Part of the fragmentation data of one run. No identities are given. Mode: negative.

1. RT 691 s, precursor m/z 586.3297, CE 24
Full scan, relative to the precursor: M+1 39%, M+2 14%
strong (>30%): 61.9870
medium (5-30%): 255.2339 146.9669
weak (<5%): 92.0720 392.2343 249.2063 92.0769 204.1279 164.2122 150.9325

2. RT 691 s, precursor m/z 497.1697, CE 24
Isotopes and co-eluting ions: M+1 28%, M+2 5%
strong (>30%): 497.1700
medium (5-30%): 61.9870 146.9649 92.0753 171.9824 408.1283 352.2108 325.1870 98.0077 147.9267

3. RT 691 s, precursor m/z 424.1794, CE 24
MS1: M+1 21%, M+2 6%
strong (>30%): 339.2011
medium (5-30%): 340.2029 61.9869 424.1741 378.6713 362.2181 78.0351 61.9233 121.0317 61.0765

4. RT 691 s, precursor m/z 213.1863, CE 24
strong (>30%): 213.1862 61.9871
medium (5-30%): 180.0335 168.9888 180.8587 59.0125 167.8724 197.9918 83.0238 92.0738

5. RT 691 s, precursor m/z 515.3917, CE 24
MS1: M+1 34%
strong (>30%): 515.3903
medium (5-30%): 383.1209 61.9869 283.9340 345.9541 170.0642 164.0644 138.8975 130.8272 146.9656

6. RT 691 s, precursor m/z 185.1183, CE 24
strong (>30%): 185.1181 61.9870 59.0125 115.9195
medium (5-30%): 116.9275 141.0909 83.0238 183.1383 173.8818 68.9522

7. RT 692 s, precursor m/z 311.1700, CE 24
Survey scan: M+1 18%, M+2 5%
strong (>30%): 311.1695
weak (<5%): 183.0129

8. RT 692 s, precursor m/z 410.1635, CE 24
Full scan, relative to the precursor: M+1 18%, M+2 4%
strong (>30%): 325.1852
medium (5-30%): 326.1876 61.9869 92.0752 83.0488 410.1617 69.0331 113.0231 229.2207 75.9336

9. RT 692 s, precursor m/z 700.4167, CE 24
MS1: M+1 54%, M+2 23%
strong (>30%): 61.9870
medium (5-30%): 92.0753 255.2339 450.3875 582.2824
weak (<5%): 446.8703 317.3915 211.2022 310.1408 122.0180

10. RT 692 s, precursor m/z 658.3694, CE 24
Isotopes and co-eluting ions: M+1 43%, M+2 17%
strong (>30%): 61.9870
medium (5-30%): 92.0732 471.2156 267.8455 653.8228 486.5071

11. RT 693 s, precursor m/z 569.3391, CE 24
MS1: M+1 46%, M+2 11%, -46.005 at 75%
strong (>30%): 391.2343 392.2381
medium (5-30%): 523.3319 121.0278 61.9868 146.9659 467.2906 262.9038 430.9580 148.0136

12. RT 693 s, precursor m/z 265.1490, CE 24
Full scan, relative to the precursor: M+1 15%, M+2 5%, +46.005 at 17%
strong (>30%): 265.1490 61.9870
medium (5-30%): 96.9588 205.0022 136.0084 53.9781

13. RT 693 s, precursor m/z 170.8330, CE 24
strong (>30%): 170.8326 125.8915
medium (5-30%): 61.9871 168.8358 59.0124 127.1116 134.8645 168.9894 89.0230
weak (<5%): 92.0731

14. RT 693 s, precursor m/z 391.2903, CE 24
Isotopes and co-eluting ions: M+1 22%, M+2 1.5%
strong (>30%): 59.0125

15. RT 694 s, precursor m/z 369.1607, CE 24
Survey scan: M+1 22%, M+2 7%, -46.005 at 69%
strong (>30%): 311.1687 61.9871 92.0758
medium (5-30%): 162.7330 311.5342 289.5013 114.5286 89.2085 61.2374

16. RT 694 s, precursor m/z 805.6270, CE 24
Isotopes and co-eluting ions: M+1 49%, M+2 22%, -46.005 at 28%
strong (>30%): 627.5232 759.6129 628.5200
medium (5-30%): 92.0764 281.2496 563.3860 88.9523 215.1816 92.0713 81.0630

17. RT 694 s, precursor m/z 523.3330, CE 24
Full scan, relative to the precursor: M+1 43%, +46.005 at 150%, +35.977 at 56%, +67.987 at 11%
strong (>30%): 391.2354 61.9870 392.2371
medium (5-30%): 92.0744 280.0250 215.7811 196.8548 437.4778

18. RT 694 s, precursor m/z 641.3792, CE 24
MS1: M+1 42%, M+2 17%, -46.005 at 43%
strong (>30%): 463.2757 61.9870 505.3243
medium (5-30%): 128.8570 146.0752 182.8733

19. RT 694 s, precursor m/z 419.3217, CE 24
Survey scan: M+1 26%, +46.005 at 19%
strong (>30%): 59.0126 61.9870 119.5947 163.5695 278.7340 111.2449 61.6143

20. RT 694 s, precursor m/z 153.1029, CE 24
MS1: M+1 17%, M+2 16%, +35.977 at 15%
strong (>30%): 81.0446 59.0124 95.0602 83.0236 83.0490 65.9970 110.8948 66.0335 87.9993
medium (5-30%): 94.0082

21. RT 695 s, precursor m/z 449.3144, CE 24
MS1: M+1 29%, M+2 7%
strong (>30%): 61.9869 92.0740 368.9298 271.1206

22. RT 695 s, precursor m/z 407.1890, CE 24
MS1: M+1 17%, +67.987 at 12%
strong (>30%): 339.2024 325.1864
medium (5-30%): 340.2061 326.1898 61.9870 130.8533 92.0732 79.1065 286.0272 53.8977

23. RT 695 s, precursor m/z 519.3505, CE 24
strong (>30%): 459.3269 92.0750 460.3301
medium (5-30%): 341.0742 215.8662 477.7837 345.8416 97.0462

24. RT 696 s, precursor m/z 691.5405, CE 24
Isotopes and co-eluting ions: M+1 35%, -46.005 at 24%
strong (>30%): 645.5293 646.5341 61.9871 89.0966 92.8598

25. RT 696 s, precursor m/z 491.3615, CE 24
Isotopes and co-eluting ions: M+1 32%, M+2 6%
strong (>30%): 92.0762 378.7296 61.9868 432.5299 239.8698

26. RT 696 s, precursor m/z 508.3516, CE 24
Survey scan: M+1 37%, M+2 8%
strong (>30%): 61.9870 59.0125
medium (5-30%): 92.0744 460.3304 146.9652 322.3329 328.8981 210.9306
weak (<5%): 182.7824 198.8076

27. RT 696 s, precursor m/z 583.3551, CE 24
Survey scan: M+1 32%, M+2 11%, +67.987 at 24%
strong (>30%): 391.2352 523.3295
medium (5-30%): 61.9870 305.0323 392.2342 152.8056 146.9659 176.8176

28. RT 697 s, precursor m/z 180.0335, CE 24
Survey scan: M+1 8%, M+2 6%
strong (>30%): 180.0331 59.0126 79.9561 116.0705 61.9871
medium (5-30%): 91.9198 83.0236 92.0750 125.0723 90.9228

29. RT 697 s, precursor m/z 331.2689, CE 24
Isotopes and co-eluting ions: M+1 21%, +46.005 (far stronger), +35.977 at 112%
strong (>30%): 331.2675 92.0717
medium (5-30%): 313.3503 55.9732

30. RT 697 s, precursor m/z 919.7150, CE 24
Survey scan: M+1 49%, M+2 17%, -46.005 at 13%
strong (>30%): 741.6069 742.6115 158.9746 100.9323
medium (5-30%): 565.4405 92.0739 125.9495 368.4178 443.9451 128.0875

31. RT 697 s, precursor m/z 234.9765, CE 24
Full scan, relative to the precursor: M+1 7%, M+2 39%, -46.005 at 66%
strong (>30%): 59.0126
medium (5-30%): 191.9833 207.9523 233.1550 83.0238
weak (<5%): 203.9413

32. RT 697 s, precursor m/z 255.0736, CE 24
strong (>30%): 253.2176

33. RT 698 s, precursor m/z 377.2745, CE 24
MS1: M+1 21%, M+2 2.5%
strong (>30%): 92.0762 146.9651 61.9870 117.1497

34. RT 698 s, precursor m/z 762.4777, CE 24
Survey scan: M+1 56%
strong (>30%): 61.9870
medium (5-30%): 92.0754 359.1937 664.5727 627.5281 103.0169 740.9765 331.6942 112.8659

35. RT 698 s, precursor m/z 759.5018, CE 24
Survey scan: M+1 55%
strong (>30%): 699.4814 92.0756 61.9870 700.4735
medium (5-30%): 323.7561 87.9539 78.0140 102.0586 69.0370

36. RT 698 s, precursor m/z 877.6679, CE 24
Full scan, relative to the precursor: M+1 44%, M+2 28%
strong (>30%): 61.9869 92.0752 276.1249 156.9205 132.0199 344.3942 184.7937

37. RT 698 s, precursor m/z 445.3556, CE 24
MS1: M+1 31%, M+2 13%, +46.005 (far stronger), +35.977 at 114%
strong (>30%): 445.3558 325.1861 92.0755 61.9869
medium (5-30%): 92.0702 315.0824 72.9409

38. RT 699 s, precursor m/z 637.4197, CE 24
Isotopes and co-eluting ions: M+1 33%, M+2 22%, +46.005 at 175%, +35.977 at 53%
strong (>30%): 505.3229 146.9656 322.1088 415.6603 61.9871
medium (5-30%): 264.0927 112.9844 237.8402 80.9399 60.0787

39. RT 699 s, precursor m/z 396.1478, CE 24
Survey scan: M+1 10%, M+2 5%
strong (>30%): 311.1696
medium (5-30%): 61.9871 312.1735 339.2029 92.0759 396.1493 311.2036 83.0490
weak (<5%): 104.0628 384.2132

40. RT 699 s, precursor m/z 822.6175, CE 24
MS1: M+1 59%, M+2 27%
strong (>30%): 61.9870
medium (5-30%): 619.1842
weak (<5%): 92.0758 295.1462 411.8004 71.9698 130.0652

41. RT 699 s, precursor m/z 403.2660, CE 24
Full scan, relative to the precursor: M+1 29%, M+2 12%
strong (>30%): 403.2651
medium (5-30%): 269.0342 61.9869 146.9650 169.9102 221.2800

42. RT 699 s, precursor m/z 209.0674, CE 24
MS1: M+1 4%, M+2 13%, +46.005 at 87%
strong (>30%): 61.9870 209.0667 191.0562
medium (5-30%): 119.9617 76.9686 207.0126 177.8601 176.8584 59.0125 92.0745

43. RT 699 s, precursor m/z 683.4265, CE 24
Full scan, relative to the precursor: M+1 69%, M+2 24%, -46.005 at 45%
strong (>30%): 505.3242 506.3226 61.9871
medium (5-30%): 637.4203 92.0740 115.9199 309.3121 202.1780 419.0271 212.7496

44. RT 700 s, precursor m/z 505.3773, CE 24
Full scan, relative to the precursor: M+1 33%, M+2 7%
strong (>30%): 59.0125
medium (5-30%): 459.3285 445.3571 460.3311
weak (<5%): 446.3569

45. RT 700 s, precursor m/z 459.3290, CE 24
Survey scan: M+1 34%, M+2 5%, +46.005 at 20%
strong (>30%): 459.3283
weak (<5%): 51.0376 92.0746 146.9653 61.9870 289.6876 173.0023 116.1142 136.1334

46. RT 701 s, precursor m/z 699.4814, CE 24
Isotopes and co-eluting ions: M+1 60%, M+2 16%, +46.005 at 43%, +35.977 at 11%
strong (>30%): 699.4807 61.9871
medium (5-30%): 505.3246 441.1809 564.8968 159.1462 290.7431

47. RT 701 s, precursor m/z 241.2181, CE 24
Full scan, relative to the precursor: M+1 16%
strong (>30%): 241.2175 61.9871
medium (5-30%): 59.0124 239.2016 225.1506
weak (<5%): 194.8917 197.1548 92.0769 124.0611 72.0289

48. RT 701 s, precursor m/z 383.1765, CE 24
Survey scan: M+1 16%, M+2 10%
strong (>30%): 297.1531 59.0126 325.1850 61.9868 92.0744 323.1549
medium (5-30%): 299.1497 292.8900 99.8886 64.9218

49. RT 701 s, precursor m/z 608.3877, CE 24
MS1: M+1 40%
strong (>30%): 61.9870 83.0237 92.0765
medium (5-30%): 377.9437 527.6362 92.0709 93.0908

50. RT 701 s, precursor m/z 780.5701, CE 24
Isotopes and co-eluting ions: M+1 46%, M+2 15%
strong (>30%): 61.9871
medium (5-30%): 92.0759 256.6840 97.9152 99.1981 76.2476 56.4452

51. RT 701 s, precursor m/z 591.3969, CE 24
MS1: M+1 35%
strong (>30%): 61.9870 305.1785 167.1596 330.1815 92.0724 65.0840 53.9810

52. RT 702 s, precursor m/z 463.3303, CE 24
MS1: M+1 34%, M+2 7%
strong (>30%): 59.0126
medium (5-30%): 61.9870 461.3380 92.0739 311.1700
weak (<5%): 222.0433 74.8914 104.8952 326.3799

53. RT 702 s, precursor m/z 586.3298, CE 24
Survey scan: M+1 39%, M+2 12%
strong (>30%): 61.9870
medium (5-30%): 392.2384 255.2320
weak (<5%): 92.0729 165.0145 178.8375 344.1951

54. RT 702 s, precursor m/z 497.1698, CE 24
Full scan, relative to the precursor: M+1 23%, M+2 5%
strong (>30%): 497.1674 92.0739
medium (5-30%): 61.9870 325.1779 432.7660 374.1280 58.9563

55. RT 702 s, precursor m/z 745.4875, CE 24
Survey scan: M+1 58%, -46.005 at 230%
strong (>30%): 699.4789 700.4835
medium (5-30%): 434.0888 426.3964 554.1288 316.1876 345.8170 61.9870

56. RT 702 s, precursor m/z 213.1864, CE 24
strong (>30%): 213.1860 61.9870
medium (5-30%): 167.8724 168.9886 180.0332 180.8581 197.9918 59.0124 83.0238 211.1340

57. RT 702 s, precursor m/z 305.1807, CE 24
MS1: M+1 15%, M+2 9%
strong (>30%): 63.9610 92.0738 61.9867 71.0124 59.0124
medium (5-30%): 72.9611

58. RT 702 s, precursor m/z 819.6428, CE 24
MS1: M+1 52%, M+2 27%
strong (>30%): 627.5230 628.5238 759.6142
medium (5-30%): 491.4296 295.1360 281.2482 188.2213

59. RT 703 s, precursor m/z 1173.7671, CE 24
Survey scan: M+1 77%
strong (>30%): 1173.7506
medium (5-30%): 1080.4780 1051.8582 469.8527 228.9221 290.0527 120.0003

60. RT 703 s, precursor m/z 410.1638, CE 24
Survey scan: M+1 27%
strong (>30%): 325.1853
medium (5-30%): 61.9870 326.1888 92.0761 410.1599 186.1136

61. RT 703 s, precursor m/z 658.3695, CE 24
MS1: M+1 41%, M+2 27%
strong (>30%): 61.9870
medium (5-30%): 553.4401 92.0750 187.1541
weak (<5%): 325.1861 146.9653 545.7622 436.4739

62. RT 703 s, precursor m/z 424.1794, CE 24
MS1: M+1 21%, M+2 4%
strong (>30%): 339.2007 83.0490 61.9870
medium (5-30%): 340.2039 92.0760 201.9163 180.1100 311.2090 59.9945

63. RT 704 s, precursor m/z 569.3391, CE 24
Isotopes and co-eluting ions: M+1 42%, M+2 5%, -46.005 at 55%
strong (>30%): 391.2358 392.2371
medium (5-30%): 523.3303 121.0285 524.3365 61.9871 490.4528 475.0385 244.0684 92.0729

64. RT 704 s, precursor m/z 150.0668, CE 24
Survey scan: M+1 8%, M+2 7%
strong (>30%): 65.0132 83.0237 65.9971 92.0240 150.0667 61.9869 92.0738 63.9911 136.0156
medium (5-30%): 80.0492

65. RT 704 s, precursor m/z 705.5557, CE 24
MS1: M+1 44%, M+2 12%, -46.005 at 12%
strong (>30%): 645.5319 61.9868 92.0751 646.5356 298.0923

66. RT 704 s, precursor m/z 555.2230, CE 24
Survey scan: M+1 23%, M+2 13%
strong (>30%): 497.1675 61.9869
medium (5-30%): 311.1719 68.9782 52.9808

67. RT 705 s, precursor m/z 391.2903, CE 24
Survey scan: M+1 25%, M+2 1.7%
strong (>30%): 59.0125

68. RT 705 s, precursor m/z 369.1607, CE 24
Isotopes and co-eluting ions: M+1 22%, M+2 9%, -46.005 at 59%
strong (>30%): 311.1700 61.9870 92.0735
medium (5-30%): 367.3587 139.0627 364.2009 75.9815 83.9809 75.9903 62.9824

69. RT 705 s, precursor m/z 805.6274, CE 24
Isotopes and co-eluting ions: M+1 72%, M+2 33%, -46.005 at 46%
strong (>30%): 627.5251 92.0743 759.6164 628.5242 760.6227
medium (5-30%): 61.9867 379.9128 320.8819 407.6866 235.8899

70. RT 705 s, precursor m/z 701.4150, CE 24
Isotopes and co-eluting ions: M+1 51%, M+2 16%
strong (>30%): 61.9870
medium (5-30%): 699.4778 92.0723
weak (<5%): 255.2314 424.7437 301.1504 313.6869 276.8847 64.9979

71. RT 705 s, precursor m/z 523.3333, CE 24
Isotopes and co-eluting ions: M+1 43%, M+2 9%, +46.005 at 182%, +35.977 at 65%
strong (>30%): 391.2351 61.9869 392.2389
medium (5-30%): 92.0742 202.8008 143.8195 106.9195 308.1350 287.6953 51.0590

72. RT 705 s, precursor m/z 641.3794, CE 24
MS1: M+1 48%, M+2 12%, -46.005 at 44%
strong (>30%): 463.2743 505.3232 61.9870 595.3753 506.3198
medium (5-30%): 545.4852 146.9908 87.9743

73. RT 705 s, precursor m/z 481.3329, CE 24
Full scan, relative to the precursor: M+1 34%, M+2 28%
strong (>30%): 61.9871 146.9654 311.1696 337.3379 185.1757 231.0327 305.1154 291.3307 79.0987 57.0086

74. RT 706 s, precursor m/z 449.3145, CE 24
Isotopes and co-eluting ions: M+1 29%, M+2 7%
strong (>30%): 61.9869 146.9653 92.0752 50.0642

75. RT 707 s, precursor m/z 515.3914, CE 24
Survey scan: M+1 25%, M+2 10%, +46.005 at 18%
strong (>30%): 515.3889 383.1210 61.9870
medium (5-30%): 146.9644 280.3064 287.2648

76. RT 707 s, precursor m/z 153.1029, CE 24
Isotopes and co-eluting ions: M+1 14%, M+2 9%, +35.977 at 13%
strong (>30%): 81.0444 95.0603 59.0125 153.1030 83.0240 136.0161 65.9972
medium (5-30%): 67.0287 97.9610 121.8708

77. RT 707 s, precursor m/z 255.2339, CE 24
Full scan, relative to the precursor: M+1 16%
strong (>30%): 255.2334
weak (<5%): 253.2182

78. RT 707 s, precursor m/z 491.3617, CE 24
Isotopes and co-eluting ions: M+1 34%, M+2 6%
strong (>30%): 92.0740 325.1869 61.9871 334.7303 339.1997 445.3520 134.8201 79.0422 59.0126

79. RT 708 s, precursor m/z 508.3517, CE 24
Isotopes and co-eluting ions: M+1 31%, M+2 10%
strong (>30%): 61.9870 59.0125
medium (5-30%): 146.9653 92.0716 92.0770 339.1987 453.9139
weak (<5%): 262.8022 91.0746

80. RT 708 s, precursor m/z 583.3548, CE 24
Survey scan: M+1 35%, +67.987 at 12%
strong (>30%): 391.2365
medium (5-30%): 392.2372 288.0583 92.0750 157.9910 54.9512

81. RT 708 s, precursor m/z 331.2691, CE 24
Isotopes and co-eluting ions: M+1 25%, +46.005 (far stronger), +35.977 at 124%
strong (>30%): 331.2682 92.0735
medium (5-30%): 61.9870 212.8776 87.9185 76.1018 83.0234

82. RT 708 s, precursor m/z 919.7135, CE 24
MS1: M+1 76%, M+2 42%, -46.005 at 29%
strong (>30%): 741.6072 742.6131 92.0753 364.6858 412.4789 793.8205
medium (5-30%): 268.0810 164.8171 146.9655

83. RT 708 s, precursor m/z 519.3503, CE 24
strong (>30%): 459.3289 92.0767
medium (5-30%): 61.9869 92.0719 292.3102 237.7711 160.8776 135.9635

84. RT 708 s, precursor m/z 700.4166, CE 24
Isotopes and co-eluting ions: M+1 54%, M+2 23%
strong (>30%): 61.9871
medium (5-30%): 255.2337
weak (<5%): 679.5308 474.2579 75.9250

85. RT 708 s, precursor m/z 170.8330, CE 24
strong (>30%): 170.8328 125.8913 61.9871
medium (5-30%): 168.8360 127.1119 59.0124 168.9889 134.8647 125.0964 89.0231

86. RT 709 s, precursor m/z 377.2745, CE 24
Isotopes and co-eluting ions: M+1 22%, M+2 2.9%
strong (>30%): 92.0736 61.9870 357.0977 333.8293
medium (5-30%): 256.9586 80.0562

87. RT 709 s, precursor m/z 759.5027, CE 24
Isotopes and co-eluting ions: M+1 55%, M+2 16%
strong (>30%): 699.4818 61.9869 92.0744 700.4859
medium (5-30%): 627.5173 312.1685 144.0403 62.9076

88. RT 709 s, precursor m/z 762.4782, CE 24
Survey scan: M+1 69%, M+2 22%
strong (>30%): 61.9870
medium (5-30%): 92.0739 700.4891 560.5984 241.8316 57.0660 102.0331

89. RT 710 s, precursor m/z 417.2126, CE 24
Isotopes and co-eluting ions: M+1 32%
strong (>30%): 417.2113 61.9870 92.0743 59.0123
medium (5-30%): 166.8752 59.9415 50.0131

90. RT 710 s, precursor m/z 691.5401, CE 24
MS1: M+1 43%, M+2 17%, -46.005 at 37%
strong (>30%): 645.5294 61.9870 432.3079 219.1505
medium (5-30%): 63.8975

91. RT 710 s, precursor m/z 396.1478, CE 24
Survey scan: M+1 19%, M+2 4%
strong (>30%): 311.1695
medium (5-30%): 61.9869 312.1743 339.2003 396.1488
weak (<5%): 92.0767 176.1618 114.8533

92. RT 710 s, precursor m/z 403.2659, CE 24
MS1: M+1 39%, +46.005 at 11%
strong (>30%): 403.2632 61.9870
medium (5-30%): 269.0348 92.0738 146.9653 125.0966 100.1306 310.7354 52.0446

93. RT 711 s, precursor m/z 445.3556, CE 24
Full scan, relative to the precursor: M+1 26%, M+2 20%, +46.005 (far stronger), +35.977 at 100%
strong (>30%): 445.3563 325.1858 92.0735 122.1221 387.0006
medium (5-30%): 134.1546

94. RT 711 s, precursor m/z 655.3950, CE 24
strong (>30%): 92.0737 463.2731 505.3242 61.9870 59.0124 170.0566 630.5803 64.0399

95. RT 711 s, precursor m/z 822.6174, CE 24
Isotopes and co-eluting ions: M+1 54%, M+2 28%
strong (>30%): 61.9870
medium (5-30%): 628.5281
weak (<5%): 534.1915 664.8375 464.3455 677.8864 365.4245

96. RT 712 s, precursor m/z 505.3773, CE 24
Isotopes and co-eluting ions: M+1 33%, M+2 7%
strong (>30%): 59.0125
medium (5-30%): 459.3280 445.3542 460.3306
weak (<5%): 446.3580

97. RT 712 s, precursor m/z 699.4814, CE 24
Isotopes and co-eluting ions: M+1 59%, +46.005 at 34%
strong (>30%): 61.9870 699.4812
medium (5-30%): 507.3214 505.3201 366.0338 121.8392

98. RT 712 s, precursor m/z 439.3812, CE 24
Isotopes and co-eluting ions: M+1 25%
strong (>30%): 125.0964 61.9869 439.3799 92.0728
medium (5-30%): 339.2019 290.8679 92.0778 203.2538

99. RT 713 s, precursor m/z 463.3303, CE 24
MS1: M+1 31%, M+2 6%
strong (>30%): 59.0125
medium (5-30%): 61.9869 92.0753 461.3375
weak (<5%): 146.9647 399.2788 117.9428 243.7717 73.0862 57.9956

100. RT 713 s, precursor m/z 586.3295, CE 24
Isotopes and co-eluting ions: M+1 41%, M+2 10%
strong (>30%): 61.9870
medium (5-30%): 391.2359 92.0734
weak (<5%): 255.2338 219.9598 146.9649 513.2486

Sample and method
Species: Homo sapiens
Mass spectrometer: Thermo Q Exactive Orbitrap
Preparation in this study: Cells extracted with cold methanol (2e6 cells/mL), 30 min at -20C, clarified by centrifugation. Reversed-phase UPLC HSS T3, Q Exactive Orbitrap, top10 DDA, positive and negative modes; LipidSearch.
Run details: material: cultured cells; strain: mobilized peripheral blood CD34+ cells; group: mPB-CD34+; chromatography: Reversed phase; ACQUITY UPLC HSS T3 (150 x 2.1mm,1.8um)
Study: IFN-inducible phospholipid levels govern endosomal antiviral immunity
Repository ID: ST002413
